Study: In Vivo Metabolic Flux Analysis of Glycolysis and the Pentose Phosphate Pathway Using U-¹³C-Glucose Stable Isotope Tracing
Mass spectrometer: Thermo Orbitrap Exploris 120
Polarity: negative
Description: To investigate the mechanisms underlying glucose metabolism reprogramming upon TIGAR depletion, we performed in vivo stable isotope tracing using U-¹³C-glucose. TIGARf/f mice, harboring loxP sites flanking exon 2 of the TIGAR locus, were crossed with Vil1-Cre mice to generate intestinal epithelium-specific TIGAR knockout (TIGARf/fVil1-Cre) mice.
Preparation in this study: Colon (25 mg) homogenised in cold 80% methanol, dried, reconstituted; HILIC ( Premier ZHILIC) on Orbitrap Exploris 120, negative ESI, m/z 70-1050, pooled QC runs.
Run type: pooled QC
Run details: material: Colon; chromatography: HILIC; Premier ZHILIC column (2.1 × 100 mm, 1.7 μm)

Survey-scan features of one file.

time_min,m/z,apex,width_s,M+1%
5.59,172.0009,1.6e5,3,-
5.59,250.9054,1.6e5,3,-
5.59,176.9359,1.2e5,2,-
5.59,185.0568,7.9e4,3,-
5.59,266.9676,5.8e4,2,-
5.59,158.9254,4.3e4,2,-
5.59,224.9105,4.2e4,4,-
5.59,177.8977,4.0e4,3,-
5.59,369.0215,4.1e5,3,13
5.59,266.9216,3.7e5,3,-
5.59,361.0176,2.9e5,3,13
5.59,228.9575,2.7e5,3,-
5.59,398.9554,2.4e5,2,-
5.59,220.8949,2.3e5,3,-
5.59,164.9051,1.7e5,4,-
5.59,232.8949,1.6e5,3,-
5.59,341.9974,1.1e5,2,-
5.59,162.8894,8.2e4,4,-
5.59,379.0287,7.7e4,2,-
5.59,286.9264,7.5e4,3,-
5.59,362.9342,7.0e4,2,-
5.59,193.8996,6.8e4,3,-
5.59,323.0622,6.6e4,4,-
5.59,328.8829,4.9e4,2,-
5.60,174.9469,2.1e5,3,-
5.60,199.0013,2.0e5,3,-
5.60,282.0385,1.2e5,5,-
5.60,246.9678,8.9e4,3,-
5.60,226.0486,6.1e4,2,-
5.60,178.9055,4.7e4,4,-
5.60,397.9799,4.6e4,2,-
5.60,375.5627,4.6e4,2,-
5.60,366.0494,4.2e4,4,-
5.61,207.0146,3.7e5,2,10
5.61,154.0180,3.2e5,2,-
5.61,160.0377,1.5e5,1,-
5.61,217.9799,1.5e5,2,-
5.61,255.9358,1.5e5,2,-
5.61,161.0217,1.4e5,1,-
5.61,254.0340,9.9e4,2,-
5.61,334.9184,6.1e4,2,-
5.61,324.9455,5.3e4,2,-
5.61,333.9207,5.0e4,2,-
5.61,217.8540,4.8e4,8,-
5.61,174.0408,4.1e5,3,8
5.61,274.1045,3.7e5,3,16
5.61,254.9911,2.0e5,3,9
5.61,156.0303,1.2e5,3,-
5.61,273.9660,1.1e5,3,-
5.61,256.0938,5.8e4,3,-
5.61,378.0262,5.3e4,3,-
5.61,167.0019,4.4e4,3,-
5.62,246.9551,2.4e5,5,13
5.62,396.1145,5.6e4,2,-
5.62,330.0242,4.6e4,2,-
5.62,166.9444,4.4e4,3,-
5.63,184.9547,4.1e5,3,-
5.63,337.0556,3.9e5,3,12
5.63,243.0986,1.7e5,2,12
5.63,251.0036,1.6e5,3,-
5.63,313.0442,1.6e5,3,13
5.63,211.9193,7.0e4,5,-
5.63,233.0780,5.8e4,3,-
5.63,306.0497,5.8e4,3,-
5.63,341.1089,4.9e4,3,-
5.63,173.0263,3.9e4,3,-
5.64,218.9583,9.4e4,19,-
5.64,306.9892,7.9e4,3,-
5.64,263.9321,5.6e4,3,-
5.64,284.9315,5.4e4,3,-
5.64,271.9405,5.2e4,4,-
5.64,157.0118,4.3e4,3,-
5.64,330.9354,4.0e4,4,-
5.65,195.9058,3.5e5,4,9
5.65,270.9681,3.1e5,3,8
5.65,272.8832,1.5e5,4,-
5.65,156.9599,1.3e5,2,-
5.65,176.8952,1.3e5,5,-
5.65,196.9033,1.1e5,4,-
5.65,200.9496,8.7e4,3,-
5.65,154.9474,7.7e4,4,-
5.65,175.9624,7.4e4,19,-
5.65,285.9294,6.8e4,4,-
5.65,240.8710,6.0e4,3,-
5.65,229.9299,5.7e4,5,-
5.65,352.9963,5.0e4,4,-
5.65,192.9912,4.5e4,3,-
5.65,239.0343,4.2e4,3,-
5.65,244.9394,4.2e4,3,-
5.65,211.9290,4.2e4,3,-
5.65,174.9545,3.9e4,10,-
5.65,191.9838,3.8e5,21,-
5.65,217.0030,2.6e5,22,-
5.65,266.0886,1.3e5,3,-
5.65,192.9114,1.2e5,5,-
5.65,230.5298,1.0e5,9,-
5.65,166.9838,6.6e4,6,-
5.65,168.0431,5.8e4,4,-
5.65,201.0171,5.7e4,4,-
5.65,263.0883,4.6e4,3,-
5.66,160.0252,1.6e5,3,-
5.66,190.9860,1.5e5,18,-
5.66,388.9791,1.2e5,2,-
5.66,326.9427,1.1e5,4,-
5.66,389.9767,7.6e4,2,-
5.66,292.9161,6.5e4,4,-
5.66,192.9815,6.4e4,19,-
5.66,304.0339,5.3e4,2,-
5.66,176.9602,4.8e4,11,-
5.66,171.0412,3.9e4,2,-
5.67,172.9545,2.4e5,5,-
5.67,306.9401,2.3e5,6,18
5.67,216.8538,2.0e5,8,-
5.67,152.9958,1.0e5,2,-
5.67,300.9420,6.9e4,3,-
5.67,184.0379,5.4e4,2,-
5.67,262.9049,4.8e4,4,-
5.68,259.0223,1.6e5,2,-
5.68,160.0377,1.6e5,2,-
5.68,161.0217,1.5e5,1,-
5.68,372.9629,1.5e5,3,-
5.68,222.9103,7.4e4,3,-
5.68,269.9346,6.4e4,3,-
5.68,254.9214,4.8e4,4,-
5.68,268.9367,4.7e4,2,-
5.68,159.9392,4.2e4,7,-
5.68,325.0304,3.4e5,3,12
5.68,180.8999,3.3e5,3,-
5.68,202.0788,3.3e5,6,-
5.68,273.0381,3.1e5,3,12
5.68,298.9471,1.9e5,3,-
5.68,201.0710,1.5e5,6,-
5.68,375.0697,1.4e5,3,-
5.68,358.9684,1.3e5,3,-
5.68,299.9449,1.2e5,3,-
5.68,179.8919,8.1e4,3,-
5.68,164.9050,6.1e4,3,-
5.68,360.9636,4.8e4,2,-
5.68,353.0720,4.7e4,2,-
5.68,181.9001,4.3e4,2,-
5.69,359.9660,3.4e5,3,-
5.69,203.0867,2.1e5,6,-
5.69,345.9629,1.9e5,2,27
5.69,348.9725,1.7e5,2,-
5.69,302.9941,1.6e5,3,-
5.69,306.9311,1.6e5,2,-
5.69,322.9937,1.6e5,3,-
5.69,321.0050,1.4e5,3,-
5.69,225.0172,1.2e5,4,-
5.69,367.0685,1.1e5,2,-
5.69,241.0026,8.7e4,3,-
5.69,255.9186,8.5e4,5,-
5.69,392.0953,6.8e4,2,-
5.69,324.9426,6.1e4,2,-
5.69,315.0489,5.4e4,2,-
5.69,242.7727,5.2e4,2,-
5.69,395.1052,4.9e4,2,-
5.69,227.0231,4.7e4,3,-
5.69,291.0834,4.3e4,3,-
5.69,244.9759,4.3e4,2,-
5.70,173.0092,2.8e5,4,11
5.70,246.9916,2.4e5,3,-
5.70,325.0777,2.3e5,2,-
5.70,207.9921,1.5e5,3,-
5.70,290.0337,1.3e5,3,-
5.70,259.1296,7.1e4,3,-
5.70,309.1738,4.5e4,10,-
5.70,377.0491,4.4e4,3,-
5.71,296.0080,4.0e5,5,-
5.71,362.9862,2.6e5,1,-
5.71,182.9968,2.0e5,2,-
5.71,296.8202,1.6e5,2,-
5.71,280.0129,1.2e5,2,-
5.71,274.8726,1.0e5,1,-
5.71,397.9215,8.9e4,2,-
5.71,170.9390,8.8e4,4,-
5.71,378.9602,7.8e4,1,-
5.71,325.1842,5.0e4,9,-
5.71,163.0252,4.3e4,6,-
5.71,213.0074,4.3e4,5,-
5.71,166.9751,1.7e5,3,-
5.71,180.8827,1.1e5,2,-
5.71,293.8744,6.0e4,5,-
5.71,260.0885,5.6e4,3,-
5.71,170.9161,4.8e4,8,-
5.71,154.9820,4.4e4,3,-
5.72,236.9026,4.2e5,3,-
5.72,213.9082,3.6e5,8,-
5.72,331.8303,1.7e5,3,-
5.72,348.8429,1.6e5,3,-
5.72,212.9104,1.4e5,8,13
5.72,251.8639,1.3e5,4,-
5.72,293.1789,1.2e5,20,-
5.72,330.8325,9.8e4,3,-
5.72,184.9855,8.6e4,9,-
5.72,296.8946,7.7e4,3,-
5.72,350.8381,7.7e4,3,-
5.72,169.9184,7.0e4,8,-
5.72,332.8276,4.7e4,3,-
5.72,228.0276,4.4e4,3,-
